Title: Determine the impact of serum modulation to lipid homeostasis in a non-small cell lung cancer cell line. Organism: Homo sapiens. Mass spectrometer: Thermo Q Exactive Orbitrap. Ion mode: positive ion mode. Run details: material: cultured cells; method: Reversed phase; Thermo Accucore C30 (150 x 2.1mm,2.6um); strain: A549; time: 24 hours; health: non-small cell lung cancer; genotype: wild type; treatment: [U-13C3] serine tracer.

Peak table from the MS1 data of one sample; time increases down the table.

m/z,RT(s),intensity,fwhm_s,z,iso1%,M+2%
1133.314,1055,3.3e5,4,2,141,-
732.346,1055,2.3e5,4,-,-,-
732.300,1055,2.2e5,7,2,94,-
757.054,1056,8.7e5,15,1,32,-
522.596,1056,5.1e5,7,1,46,-
1146.821,1056,3.7e5,9,-,-,-
338.216,1056,1.7e5,12,-,-,-
781.050,1056,1.7e5,3,-,-,-
552.272,1056,1.4e5,21,-,-,-
779.541,1057,7.1e5,3,2,57,-
970.650,1057,3.3e5,19,-,-,-
624.504,1057,3.1e5,6,-,-,-
572.326,1057,2.2e5,6,-,-,-
715.509,1057,1.7e5,11,-,-,-
1147.832,1057,8.4e5,6,2,76,-
1134.824,1057,6.2e5,9,2,100,-
1145.314,1057,4.0e5,6,2,105,-
664.488,1057,3.4e5,7,-,-,-
816.551,1057,3.3e5,7,-,-,-
1170.823,1057,2.5e5,7,2,143,-
666.496,1057,2.1e5,9,-,-,-
763.581,1057,1.6e5,4,-,-,-
1158.824,1058,5.6e5,10,2,113,-
794.059,1058,3.5e5,5,-,-,-
812.517,1058,3.4e5,6,-,-,-
710.510,1058,2.7e5,6,1,66,-
888.441,1058,1.8e5,12,-,-,-
204.252,1058,1.3e5,7,-,-,-
275.257,1058,1.2e5,6,-,-,-
682.560,1058,4.4e5,6,-,-,-
928.588,1058,3.1e5,6,-,-,-
1173.344,1058,3.1e5,7,2,102,-
204.921,1058,2.9e5,7,-,-,-
520.507,1058,2.5e5,3,-,-,-
1184.837,1058,2.4e5,9,-,-,-
680.546,1058,1.9e5,5,-,-,-
805.050,1058,1.8e5,3,-,-,-
684.567,1058,1.7e5,4,-,-,-
1020.665,1058,1.5e5,5,-,-,-
540.533,1058,1.2e5,4,-,-,-
702.542,1059,4.8e5,19,-,-,-
793.048,1059,4.3e5,7,2,106,-
854.571,1059,3.7e5,11,1,68,-
649.517,1059,2.9e5,8,1,59,-
817.554,1059,2.9e5,7,-,-,-
872.536,1059,2.7e5,5,-,-,-
470.259,1059,1.1e5,3,-,-,-
373.097,1059,1.1e5,9,-,-,-
1147.328,1059,6.8e5,9,-,-,-
759.220,1059,3.5e5,16,-,-,-
1183.329,1059,3.3e5,7,-,-,-
556.172,1059,1.3e5,4,-,-,-
782.062,1060,7.9e5,10,-,-,-
1160.838,1060,5.5e5,9,1,37,-
742.570,1060,4.5e5,9,-,-,-
1186.349,1060,3.1e5,6,-,-,-
672.487,1060,1.9e5,23,-,-,-
732.797,1060,1.6e5,6,-,-,-
749.294,1060,1.3e5,3,-,-,-
204.924,1060,1.3e5,9,-,-,-
796.262,1061,4.6e5,5,-,-,-
1172.335,1061,4.0e5,10,2,169,-
767.541,1061,3.9e5,9,-,-,-
847.540,1061,3.6e5,9,1,80,-
807.069,1061,3.3e5,9,-,-,-
1185.344,1061,2.6e5,5,-,-,-
1197.341,1061,2.6e5,7,-,-,-
787.582,1061,2.5e5,6,-,-,-
819.573,1061,2.1e5,4,2,108,-
581.491,1061,7.5e5,6,1,40,-
1183.831,1061,3.5e5,4,2,113,-
384.294,1061,2.3e5,18,-,-,-
367.268,1061,1.6e5,11,-,-,-
359.257,1061,1.1e5,3,-,-,-
360.361,1061,9.6e4,3,-,-,-
674.504,1062,5.3e5,113,-,-,-
1158.323,1062,3.5e5,12,-,-,-
636.495,1062,1.3e5,5,-,-,-
665.458,1062,9.7e4,4,-,-,-
1185.848,1062,3.2e5,8,-,-,-
788.554,1062,2.5e5,11,-,-,-
705.560,1062,2.3e5,4,-,-,-
364.260,1062,1.7e5,3,-,-,-
496.274,1062,1.3e5,9,-,-,-
752.522,1063,4.9e5,6,1,70,-
772.513,1063,3.0e5,6,-,-,-
847.600,1063,2.8e5,9,-,-,-
549.486,1063,7.2e5,7,1,44,-
846.538,1063,6.4e5,8,-,-,-
1130.305,1063,1.7e5,5,-,-,-
712.487,1064,4.7e5,5,-,-,-
758.055,1064,2.1e5,5,-,-,-
790.586,1064,2.1e5,7,-,-,-
838.610,1064,2.0e5,9,-,-,-
1161.342,1065,3.4e5,7,-,-,-
798.528,1065,2.3e5,14,-,-,-
731.600,1065,1.9e5,6,-,-,-
971.653,1065,1.8e5,4,-,-,-
880.589,1065,7.8e5,7,1,43,-
778.571,1065,5.5e5,17,-,-,-
795.066,1065,5.0e5,11,-,-,-
872.554,1065,2.0e5,4,-,-,-
849.541,1065,1.6e5,6,-,-,-
714.493,1065,1.4e5,3,-,-,-
512.378,1065,1.0e5,7,-,-,-
408.221,1065,9.3e4,6,-,-,-
736.583,1066,3.8e5,10,1,68,-
996.665,1066,2.0e5,9,-,-,-
795.594,1066,1.8e5,20,-,-,-
837.544,1066,1.5e5,10,-,-,-
221.635,1066,1.3e5,19,-,-,-
893.297,1066,2.2e5,6,-,-,-
281.050,1066,2.0e5,30,-,-,-
998.288,1066,1.7e5,6,-,-,-
399.249,1066,1.5e5,7,-,-,-
425.309,1066,1.2e5,7,-,-,-
406.137,1066,1.2e5,6,-,-,-
341.099,1066,9.9e4,4,-,-,-
738.500,1067,7.2e5,7,1,58,-
839.549,1067,3.0e5,11,-,-,-
222.428,1067,2.7e5,17,-,-,-
892.296,1067,2.2e5,7,-,-,-
468.388,1067,1.5e5,16,-,-,-
538.284,1067,9.4e4,8,-,-,-
728.559,1067,2.7e5,9,-,-,-
759.222,1067,2.7e5,3,-,-,-
771.064,1067,2.2e5,3,-,-,-
417.729,1067,1.7e5,10,-,-,-
450.232,1067,1.1e5,5,-,-,-
715.544,1068,3.4e5,10,-,-,-
779.576,1068,2.8e5,16,-,-,-
556.441,1068,1.5e5,17,-,-,-
333.299,1068,1.2e5,4,-,-,-
424.362,1068,1.1e5,4,-,-,-
357.066,1068,1.5e5,13,-,-,-
598.628,1068,1.2e5,5,-,-,-
630.330,1069,1.9e5,19,-,-,-
662.510,1069,1.6e5,12,-,-,-
489.054,1069,1.6e5,7,-,-,-
355.069,1070,7.8e5,43,-,-,-
714.540,1070,5.8e5,10,-,-,-
578.125,1070,2.1e5,16,-,-,-
249.132,1070,1.4e5,11,-,-,-
999.287,1070,1.4e5,14,-,-,-
415.035,1070,1.3e5,16,-,-,-
505.508,1070,1.3e5,16,-,-,-
470.258,1070,1.2e5,9,-,-,-
599.630,1070,9.3e4,4,-,-,-
696.475,1070,2.0e5,7,-,-,-
739.651,1070,1.8e5,4,-,-,-
372.318,1070,1.5e5,13,-,-,-
888.441,1070,1.4e5,8,-,-,-
339.288,1070,1.0e5,5,-,-,-
782.062,1070,1.0e5,5,-,-,-
444.419,1071,6.4e5,6,1,42,-
415.126,1071,3.7e5,14,-,-,-
409.382,1071,3.6e5,5,-,-,-
427.392,1071,2.2e5,5,-,-,-
777.233,1071,1.9e5,13,-,-,-
788.294,1071,1.6e5,5,-,-,-
268.977,1071,1.5e5,12,-,-,-
651.567,1071,1.2e5,8,-,-,-
388.393,1071,9.8e4,5,-,-,-
334.185,1071,9.5e4,3,-,-,-
577.125,1071,5.5e5,13,-,-,-
783.070,1071,4.0e5,5,-,-,-
804.490,1071,3.1e5,8,-,-,-
805.323,1071,2.7e5,5,-,-,-
772.517,1071,2.1e5,9,-,-,-
590.227,1071,1.4e5,11,-,-,-
350.325,1071,1.2e5,11,-,-,-
848.513,1071,1.2e5,6,-,-,-
588.352,1071,9.4e4,4,-,-,-
906.669,1072,1.6e5,12,-,-,-
556.296,1072,1.0e5,7,-,-,-
724.527,1072,8.3e5,10,1,68,28
762.599,1072,3.3e5,7,1,55,-
930.604,1072,2.9e5,7,1,66,-
356.068,1072,2.0e5,22,-,-,-
512.415,1072,1.7e5,11,-,-,-
910.629,1073,8.5e5,10,1,69,27
579.123,1073,1.7e5,15,-,-,-
322.173,1073,1.5e5,20,-,-,-
731.599,1073,1.2e5,9,-,-,-
512.378,1073,1.1e5,5,-,-,-
477.477,1073,1.0e5,7,-,-,-
794.058,1073,9.7e4,4,-,-,-
822.541,1074,4.4e5,18,-,-,-
909.237,1074,4.2e5,13,1,80,45
810.498,1074,4.1e5,8,1,53,33
638.606,1074,2.9e5,9,1,42,-
342.107,1074,1.8e5,18,-,-,-
503.107,1074,1.0e5,6,-,-,-
814.559,1074,2.7e5,3,-,-,-
787.518,1074,2.0e5,13,-,-,-
497.258,1074,1.0e5,6,-,-,-
849.542,1074,1.0e5,4,-,-,-
846.598,1075,7.5e5,10,1,42,-
620.564,1075,6.2e5,7,1,46,-
838.609,1075,2.9e5,12,-,-,-
